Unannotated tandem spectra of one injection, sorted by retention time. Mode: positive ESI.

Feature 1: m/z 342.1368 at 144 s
m_z = np.array([86.0697, 116.0347, 183.0941, 211.0807, 212.0853, 229.0863, 230.0894, 342.1367])
relInt = np.array([10, 1, 10, 11, 2, 100, 11, 22])

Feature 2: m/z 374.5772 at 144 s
m_z = np.array([84.0184, 84.0547, 86.0691, 102.0235, 104.0220, 116.0354, 117.0384, 120.0443, 122.0234, 129.0629, 130.0463, 134.0283, 140.0278, 143.0748, 147.0685, 167.0315, 168.0313, 185.0360, 188.0168, 199.1211, 215.0210, 217.0697, 226.0862, 227.1063, 233.0257, 234.0258, 242.0777, 243.0074, 244.0927, 245.0584, 245.0930, 247.0856, 260.0833, 261.0105, 263.0716, 340.0308])
relInt = np.array([8, 11, 19, 10, 8, 31, 4, 11, 5, 6, 6, 5, 3, 3, 14, 65, 3, 31, 4, 5, 9, 20, 9, 3, 42, 5, 8, 8, 100, 8, 12, 3, 4, 4, 4, 3])

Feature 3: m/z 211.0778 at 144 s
m_z = np.array([86.0686, 87.0713, 98.0281, 114.0541, 127.0454, 138.0835, 153.0175, 154.0245, 155.0304, 155.1055, 156.1071, 183.0913, 184.0944, 194.0574, 211.0780])
relInt = np.array([12, 1, 4, 3, 1, 4, 1, 8, 1, 3, 1, 11, 1, 1, 100])

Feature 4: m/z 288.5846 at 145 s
m_z = np.array([83.0322, 86.0673, 87.0701, 93.0133, 95.0282, 110.0344, 111.0376, 116.0319, 117.0346, 138.0206, 155.0414, 161.0556, 178.0750, 179.0780, 181.0478, 183.0895, 206.0604, 211.0742, 223.0820, 224.0852, 234.0463, 251.0682, 252.0698])
relInt = np.array([3, 25, 2, 2, 3, 100, 7, 81, 5, 4, 1, 5, 24, 3, 1, 3, 3, 2, 41, 6, 1, 50, 8])

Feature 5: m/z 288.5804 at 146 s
m_z = np.array([83.0312, 86.0660, 87.0669, 93.0113, 95.0280, 110.0327, 111.0352, 116.0301, 117.0338, 123.0136, 138.0183, 155.0417, 161.0538, 178.0733, 179.0750, 181.0465, 183.0874, 206.0572, 211.0721, 217.0751, 223.0793, 224.0807, 229.0787, 234.0441, 251.0641, 252.0673])
relInt = np.array([5, 28, 1, 2, 3, 100, 6, 80, 5, 1, 4, 1, 5, 27, 3, 2, 3, 3, 3, 1, 39, 6, 1, 2, 48, 9])

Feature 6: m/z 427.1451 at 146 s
m_z = np.array([83.0309, 86.0662, 116.0309, 127.0423, 128.0623, 129.0648, 139.0742, 155.0281, 157.0778, 167.0597, 169.0386, 169.0761, 183.0866, 185.0648, 185.1015, 195.0458, 196.0473, 197.0611, 211.0721, 213.0505, 213.0863, 215.0654, 216.0681, 229.0766, 272.0681, 310.0688, 310.1071, 311.1081, 312.0839, 314.0653, 328.1118, 381.1213, 409.1044, 425.1308])
relInt = np.array([1, 8, 2, 4, 15, 1, 4, 4, 2, 4, 2, 4, 2, 4, 7, 17, 2, 2, 5, 10, 3, 100, 9, 2, 12, 3, 4, 1, 1, 4, 2, 1, 3, 3])

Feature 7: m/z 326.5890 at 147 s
m_z = np.array([84.0134, 86.0647, 100.0755, 101.0363, 115.0440, 116.0280, 128.0604, 130.0031, 147.0233, 157.0781, 169.0725, 175.0452, 183.0833, 185.0625, 185.0986, 186.1022, 191.0796, 192.0089, 195.0420, 197.0587, 198.0603, 209.0281, 210.0312, 211.0687, 213.0454, 213.0836, 214.0848, 217.0413, 227.0209, 229.0731, 244.0423, 245.0436, 282.1174, 310.1022, 311.1046, 323.0727])
relInt = np.array([8, 39, 2, 2, 2, 10, 27, 14, 22, 2, 24, 2, 2, 2, 39, 3, 4, 2, 4, 15, 3, 3, 2, 3, 6, 18, 2, 7, 18, 3, 100, 11, 2, 13, 2, 2])

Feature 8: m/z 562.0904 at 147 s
m_z = np.array([104.0148, 130.0391, 141.0147, 157.0410, 175.0448, 185.0259, 203.0304, 229.0731, 230.0754, 244.0408, 245.0280, 316.0195, 317.0220, 334.0248, 360.0676, 361.0694, 431.0403, 562.0897])
relInt = np.array([9, 8, 2, 2, 5, 8, 8, 100, 12, 1, 1, 9, 1, 2, 15, 3, 1, 4])

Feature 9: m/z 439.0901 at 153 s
m_z = np.array([86.0558, 87.0586, 98.0143, 116.0164, 117.0194, 125.9961, 155.0830, 167.0777, 183.0651, 184.0686, 185.0789, 211.0472, 212.0495, 213.0601, 229.0497, 230.0514, 255.0539, 296.0970, 297.0988, 324.0799, 325.0825, 326.0576, 327.0607, 328.0664, 342.0819, 439.0903])
relInt = np.array([37, 2, 5, 22, 1, 3, 1, 1, 57, 5, 2, 100, 11, 3, 40, 3, 2, 4, 1, 63, 10, 34, 5, 1, 2, 88])

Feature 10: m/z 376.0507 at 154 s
m_z = np.array([86.0562, 103.0060, 110.0196, 116.0166, 120.0248, 121.0270, 147.0075, 169.0550, 178.0516, 183.0644, 185.0800, 211.0476, 213.0624, 217.0338, 218.0365, 223.0504, 229.0494, 230.0530, 231.0523, 244.0161, 245.0161, 246.0189, 251.0346, 265.0330, 376.0512])
relInt = np.array([8, 2, 3, 1, 31, 3, 1, 1, 2, 2, 8, 1, 5, 16, 2, 1, 100, 9, 1, 2, 19, 3, 3, 1, 33])

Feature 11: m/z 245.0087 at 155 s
m_z = np.array([98.0110, 99.0137, 103.0037, 111.9691, 120.0214, 121.0236, 125.0096, 126.0168, 130.9838, 137.0028, 148.0023, 152.9904, 153.9983, 155.0004, 172.0277, 173.0304, 217.0269, 218.0299, 245.0091])
relInt = np.array([9, 1, 2, 1, 45, 4, 1, 1, 2, 1, 1, 4, 36, 2, 6, 1, 8, 1, 100])

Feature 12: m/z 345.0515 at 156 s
m_z = np.array([83.0187, 86.0529, 87.0557, 92.9987, 95.0136, 107.0078, 110.0162, 111.0184, 116.0128, 117.0159, 122.0087, 137.9978, 161.0287, 165.9788, 178.0457, 179.0482, 183.0589, 190.0397, 206.0287, 211.0395, 217.0414, 223.0459, 224.0471, 225.0474, 229.0418, 230.0447, 231.0335, 233.0241, 234.0095, 251.0270, 252.0287, 261.0078, 279.0102, 319.0541, 324.0664, 330.0298])
relInt = np.array([3, 28, 1, 2, 3, 1, 100, 7, 32, 3, 1, 7, 2, 8, 37, 4, 7, 2, 3, 3, 6, 54, 7, 1, 61, 7, 2, 3, 6, 75, 9, 1, 2, 3, 2, 3])

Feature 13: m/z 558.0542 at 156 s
m_z = np.array([98.0108, 120.0206, 125.9922, 171.0650, 195.0172, 199.0461, 263.0095, 264.0127, 296.0509, 360.0148, 361.0178, 362.0197])
relInt = np.array([2, 1, 2, 4, 1, 3, 29, 5, 2, 100, 21, 2])

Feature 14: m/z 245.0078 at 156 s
m_z = np.array([91.0092, 93.0245, 98.0103, 103.0022, 105.0171, 111.9641, 118.0067, 120.0209, 121.0255, 125.0076, 126.0158, 137.0008, 148.0020, 152.9900, 153.9980, 155.0022, 172.0278, 173.0335, 197.0266, 199.0231, 201.0427, 217.0261, 218.0287, 245.0077])
relInt = np.array([1, 1, 9, 2, 1, 1, 1, 40, 3, 1, 1, 1, 1, 4, 21, 5, 4, 1, 1, 1, 1, 7, 1, 100])

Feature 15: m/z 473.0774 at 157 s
m_z = np.array([86.0591, 120.0298, 183.0732, 211.0565, 217.0422, 218.0451, 229.0585, 230.0612, 231.0654, 245.0256, 246.0280, 263.0286, 342.0354, 376.0659, 377.0692, 473.0772])
relInt = np.array([2, 7, 2, 1, 16, 2, 100, 12, 1, 12, 2, 2, 1, 7, 1, 8])

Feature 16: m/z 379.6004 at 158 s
m_z = np.array([84.0199, 86.0698, 102.0252, 115.0519, 118.0518, 119.0549, 120.0458, 141.0617, 143.0767, 169.0485, 169.0847, 171.0643, 174.0795, 183.0600, 185.1111, 194.0690, 197.0737, 199.0505, 217.0715, 218.0748, 227.0379, 228.0400, 229.0541, 230.0554, 244.0593, 245.0593, 246.0637, 247.0604, 268.0897, 269.0929, 316.0764, 326.0773, 342.0873, 344.0839, 345.0857, 374.0668])
relInt = np.array([17, 10, 56, 5, 100, 7, 34, 13, 61, 11, 9, 50, 6, 17, 8, 14, 8, 22, 91, 16, 70, 6, 40, 6, 11, 84, 14, 10, 63, 7, 16, 19, 9, 84, 14, 6])

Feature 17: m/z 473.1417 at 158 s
m_z = np.array([86.0715, 87.0750, 110.0400, 116.0364, 120.0212, 120.0457, 169.0874, 183.0969, 197.0690, 201.0605, 205.0756, 211.0856, 214.0715, 217.0723, 218.0712, 219.0878, 229.0897, 230.0516, 230.0919, 231.0969, 233.0603, 244.0555, 245.0580, 246.0600, 247.0750, 263.0641, 279.0919, 310.1262, 328.1320, 358.1080, 376.1160, 377.1195, 473.1423])
relInt = np.array([9, 1, 1, 8, 1, 13, 2, 6, 3, 1, 2, 5, 1, 14, 2, 1, 100, 1, 13, 2, 4, 1, 13, 2, 3, 7, 2, 1, 1, 2, 12, 1, 8])

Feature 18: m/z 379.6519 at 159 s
m_z = np.array([84.0313, 86.0816, 102.0394, 110.0544, 116.0533, 118.0680, 120.0622, 141.0795, 143.0960, 144.1001, 169.0735, 169.1078, 171.0865, 172.0923, 178.1056, 183.0863, 185.1375, 197.0983, 199.0793, 213.1272, 217.1004, 218.1022, 227.0691, 229.0854, 229.1209, 244.0947, 245.0918, 246.0958, 247.0916, 268.1255, 316.1201, 326.1244, 342.1319, 344.1315, 345.1327, 374.1181])
relInt = np.array([27, 28, 51, 12, 13, 100, 54, 13, 65, 8, 11, 13, 56, 9, 7, 21, 17, 10, 41, 11, 74, 12, 70, 29, 10, 29, 81, 15, 7, 54, 13, 20, 12, 66, 10, 10])

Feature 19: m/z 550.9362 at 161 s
m_z = np.array([86.1181, 116.0992, 119.0787, 120.1113, 127.1187, 133.0949, 136.1105, 137.1140, 155.1212, 156.1247, 183.1966, 213.1427, 217.1897, 218.1931, 230.1735, 231.1766, 233.1885, 235.2055, 236.2092, 240.2325, 245.1918, 246.1965, 252.2003, 263.2078, 264.2104, 302.2283, 337.3114, 338.3148, 360.2861, 365.3135, 366.3162, 399.3067, 464.4087, 479.3907, 496.3838, 507.3929])
relInt = np.array([2, 2, 1, 4, 4, 4, 26, 2, 16, 1, 9, 8, 13, 2, 100, 12, 1, 16, 3, 3, 9, 1, 4, 8, 2, 1, 13, 2, 4, 18, 4, 3, 1, 1, 1, 2])

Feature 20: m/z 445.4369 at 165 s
m_z = np.array([91.0925, 116.1196, 119.1003, 120.1317, 127.1404, 136.1340, 137.1376, 155.1473, 156.1508, 183.2273, 217.2271, 218.2292, 229.2536, 230.2574, 235.2458, 236.2491, 245.2340, 246.2381, 248.7403, 252.2428, 254.2594, 261.2359, 263.2532, 264.2547, 286.2994, 287.3033, 302.2796, 314.3158, 337.3720, 342.3310, 360.3445, 365.3782, 383.3940, 384.3967, 399.3749, 400.3791])
relInt = np.array([3, 5, 5, 12, 14, 100, 7, 18, 2, 3, 25, 3, 62, 9, 60, 9, 23, 3, 3, 2, 2, 2, 21, 3, 14, 2, 4, 3, 3, 2, 3, 2, 64, 13, 35, 8])

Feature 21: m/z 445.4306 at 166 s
m_z = np.array([91.0910, 116.1190, 119.0973, 120.1304, 127.1386, 136.1319, 137.1360, 155.1453, 183.2268, 217.2237, 218.2280, 229.2503, 230.2535, 235.2425, 236.2470, 245.2306, 246.2342, 248.7335, 252.2385, 254.2548, 263.2477, 264.2516, 273.2502, 286.2958, 287.2980, 302.2780, 337.3656, 342.3229, 360.3423, 365.3702, 371.3615, 383.3888, 384.3930, 399.3687, 400.3730, 417.3879])
relInt = np.array([3, 3, 5, 12, 13, 100, 10, 17, 4, 28, 4, 77, 8, 77, 10, 24, 5, 3, 3, 2, 21, 4, 2, 13, 3, 4, 3, 3, 7, 2, 2, 78, 13, 42, 9, 3])

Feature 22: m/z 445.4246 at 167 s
m_z = np.array([91.0891, 116.1167, 119.0971, 120.1285, 127.1375, 132.1535, 136.1301, 137.1322, 155.1440, 156.1466, 183.2241, 217.2212, 218.2246, 229.2477, 230.2514, 235.2391, 236.2441, 245.2271, 246.2316, 254.2518, 261.2275, 263.2455, 286.2919, 287.2914, 302.2725, 314.3085, 331.3080, 337.3578, 342.3197, 360.3382, 371.3562, 383.3844, 384.3890, 399.3648, 400.3683, 417.3818])
relInt = np.array([3, 3, 4, 10, 9, 2, 100, 7, 20, 2, 4, 30, 3, 64, 8, 63, 6, 24, 4, 2, 3, 18, 16, 3, 2, 2, 2, 2, 3, 6, 2, 66, 14, 36, 8, 2])

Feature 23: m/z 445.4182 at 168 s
m_z = np.array([91.0888, 116.1157, 119.0956, 120.1282, 121.1283, 127.1345, 136.1280, 137.1314, 151.1097, 155.1409, 183.2218, 217.2175, 218.2208, 229.2444, 230.2493, 233.2229, 235.2353, 236.2377, 245.2223, 246.2248, 248.7283, 249.2340, 252.2310, 263.2424, 286.2900, 287.2887, 302.2688, 314.3035, 337.3543, 342.3159, 360.3308, 383.3795, 384.3871, 399.3590, 400.3630, 401.3719])
relInt = np.array([4, 7, 3, 9, 3, 8, 100, 8, 4, 14, 4, 28, 5, 62, 6, 4, 52, 9, 33, 6, 3, 3, 3, 18, 9, 4, 3, 3, 3, 3, 5, 62, 12, 33, 7, 3])

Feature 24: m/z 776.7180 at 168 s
m_z = np.array([101.1087, 119.1257, 120.1256, 169.1973, 181.1663, 183.2168, 195.1860, 197.2021, 198.2044, 199.1819, 212.1839, 215.2199, 217.2146, 229.1872, 229.2415, 230.2012, 244.2219, 245.2058, 246.2090, 296.3087, 298.2881, 331.2855, 342.3108, 355.2962, 373.3134, 395.4126, 427.4292, 455.4366, 472.4713, 583.5457, 584.5447, 626.5833, 707.6749, 708.6760, 725.6941, 726.6931])
relInt = np.array([5, 8, 14, 16, 5, 6, 7, 21, 5, 6, 6, 6, 10, 5, 6, 23, 9, 100, 9, 11, 6, 11, 11, 5, 6, 5, 5, 6, 5, 19, 8, 8, 9, 5, 37, 13])

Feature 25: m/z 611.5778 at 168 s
m_z = np.array([84.0753, 101.1088, 116.1146, 120.1252, 126.1019, 167.1799, 169.1968, 170.2021, 174.1317, 181.1652, 195.1870, 197.2029, 198.2055, 209.1697, 217.2149, 227.1899, 230.1986, 242.2401, 245.2062, 246.2104, 287.2590, 294.2920, 295.2996, 296.3078, 297.3094, 342.3081, 355.2975, 367.4108, 368.8640, 395.4130, 425.4251, 425.9243, 455.4386, 492.5052, 583.5444, 584.5466])
relInt = np.array([6, 5, 4, 11, 4, 3, 24, 3, 8, 2, 8, 25, 3, 4, 9, 2, 4, 4, 100, 12, 5, 3, 6, 13, 3, 9, 3, 3, 3, 10, 5, 3, 5, 4, 14, 4])

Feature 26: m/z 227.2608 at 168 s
m_z = np.array([81.0622, 96.1167, 97.0728, 114.1076, 114.1357, 128.1051, 149.0947, 152.1827, 154.1759, 166.2068, 169.1438, 169.1588, 181.1419, 181.1730, 181.2342, 182.2207, 183.1595, 199.2568, 200.2554, 209.2346, 211.1885, 227.2610])
relInt = np.array([1, 1, 2, 2, 7, 1, 2, 2, 1, 1, 2, 2, 2, 2, 2, 18, 7, 23, 1, 1, 2, 100])

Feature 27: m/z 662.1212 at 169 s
m_z = np.array([84.0748, 101.1084, 120.1253, 169.1973, 171.1762, 181.1649, 192.1864, 195.1862, 197.2023, 199.1824, 205.1735, 209.1718, 217.2148, 222.2052, 229.2402, 230.1991, 244.2215, 245.2057, 246.2092, 250.2116, 296.3088, 298.2893, 342.3109, 345.8453, 355.2944, 369.3890, 397.3936, 398.3976, 415.3768, 427.4323, 455.4372, 475.9687, 496.5014, 497.5002, 583.5445, 584.5513])
relInt = np.array([7, 7, 7, 8, 8, 4, 6, 4, 8, 15, 4, 4, 8, 4, 5, 3, 5, 100, 12, 4, 3, 16, 8, 5, 4, 4, 13, 4, 5, 4, 4, 6, 18, 4, 14, 5])

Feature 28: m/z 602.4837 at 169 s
m_z = np.array([116.1120, 120.1232, 136.1263, 160.1084, 167.1415, 168.1462, 183.2161, 212.1791, 215.1627, 217.2120, 218.2153, 229.2369, 230.1976, 243.1684, 245.2176, 246.2215, 257.1887, 263.2347, 265.2496, 312.2512, 326.3277, 329.2989, 330.2863, 340.2565, 341.2598, 342.3077, 360.3227, 361.3264, 365.3506, 459.3728, 460.3782, 461.3741, 487.3784, 488.3852, 599.5546, 602.4849])
relInt = np.array([51, 30, 5, 6, 28, 3, 4, 5, 5, 100, 13, 5, 7, 4, 51, 12, 6, 20, 4, 4, 4, 4, 4, 70, 14, 3, 94, 19, 4, 48, 14, 3, 37, 6, 3, 11])

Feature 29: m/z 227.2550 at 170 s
m_z = np.array([80.0805, 85.0590, 87.1151, 98.1283, 105.1086, 112.1496, 114.1269, 115.1333, 125.1110, 126.1452, 141.1502, 155.1200, 164.2132, 172.1600, 181.2074, 182.2169, 183.1471, 185.1277, 199.2510, 200.2558, 201.2537, 209.1831, 211.1869, 213.1725, 225.2038, 227.2551])
relInt = np.array([2, 2, 1, 3, 2, 1, 9, 1, 2, 1, 1, 1, 2, 2, 2, 14, 3, 1, 22, 4, 2, 2, 2, 2, 2, 100])

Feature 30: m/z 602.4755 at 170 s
m_z = np.array([116.1104, 117.1143, 120.1213, 121.1273, 136.1207, 167.1394, 171.1716, 183.2150, 213.2334, 215.1608, 217.2099, 218.2149, 227.1810, 229.2347, 230.1938, 243.1643, 244.2101, 245.2128, 246.2163, 247.2064, 257.1870, 263.2298, 264.2343, 312.2499, 326.3206, 340.2505, 341.2561, 342.3062, 360.3178, 361.3209, 362.3216, 459.3674, 460.3708, 487.3720, 488.3766, 602.4720])
relInt = np.array([45, 4, 16, 4, 4, 23, 3, 5, 3, 6, 89, 11, 3, 13, 8, 5, 4, 55, 10, 4, 5, 19, 5, 4, 5, 64, 10, 3, 100, 28, 4, 49, 14, 32, 7, 12])

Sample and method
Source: Klebsiella pneumoniae
Acquired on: maXis 4G
Study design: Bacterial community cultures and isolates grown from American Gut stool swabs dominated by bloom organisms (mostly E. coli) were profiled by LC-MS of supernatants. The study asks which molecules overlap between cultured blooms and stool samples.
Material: culture supernatant
Medium: tryptic soy broth
Extract: solid-phase extraction, methanol eluate
Title: AMG Bloom Attack
